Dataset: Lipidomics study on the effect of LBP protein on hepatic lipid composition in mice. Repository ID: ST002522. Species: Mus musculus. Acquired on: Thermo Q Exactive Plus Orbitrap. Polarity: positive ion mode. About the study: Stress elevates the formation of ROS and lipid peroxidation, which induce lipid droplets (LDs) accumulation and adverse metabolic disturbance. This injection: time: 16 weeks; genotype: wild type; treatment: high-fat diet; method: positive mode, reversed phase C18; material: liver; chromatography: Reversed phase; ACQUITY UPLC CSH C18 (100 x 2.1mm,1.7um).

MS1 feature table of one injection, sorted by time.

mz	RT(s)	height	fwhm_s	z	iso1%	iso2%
919.7756	1020	1.8e6	6	1	92	32
1022.9172	1020	1.6e6	8	1	88	33
941.8354	1020	1.5e6	11	-	-	-
973.7644	1020	1.5e6	6	1	51	-
983.8065	1020	1.2e6	7	1	77	-
610.1872	1020	8.9e5	10	-	-	-
1004.8665	1020	8.5e5	5	1	70	-
1006.8809	1020	6.7e5	8	1	72	-
419.3176	1020	4.3e5	7	-	-	-
764.5768	1020	3.9e5	7	-	-	-
269.2121	1021	5.8e5	7	-	-	-
391.2858	1022	1.2e6	10	-	-	-
295.2280	1022	9.5e5	10	-	-	-
1768.5496	1023	2.2e6	9	-	-	-
383.3319	1023	9.9e5	25	-	-	-
943.8486	1026	2.0e6	9	-	-	-
845.7031	1029	1.6e6	6	-	-	-
255.2329	1030	4.5e5	10	-	-	-
822.7575	1031	6.6e5	9	-	-	-
970.8755	1031	3.6e5	9	-	-	-
796.7414	1032	1.1e6	11	-	-	-
611.1875	1032	5.6e5	9	-	-	-
1756.5517	1032	5.5e5	5	-	-	-
222.7085	1032	4.5e5	5	-	-	-
995.8751	1032	2.8e5	7	-	-	-
311.2227	1032	2.7e5	9	-	-	-
921.7918	1033	2.2e6	6	1	77	38
944.8665	1033	1.8e6	9	-	-	-
942.8511	1033	1.5e6	9	-	-	-
911.7508	1033	1.4e6	5	1	70	30
222.7017	1033	1.0e6	5	-	-	-
591.5380	1033	1.0e6	5	-	-	-
1702.5103	1033	7.2e5	5	1	149	102
216.1980	1033	6.9e5	5	-	-	-
222.9526	1033	6.4e5	5	-	-	-
1769.5621	1033	6.2e5	5	-	-	-
1728.5261	1033	6.1e5	5	1	112	-
1676.4982	1033	4.6e5	5	1	120	-
1754.5452	1033	4.6e5	6	-	-	-
365.1069	1033	3.3e5	7	-	-	-
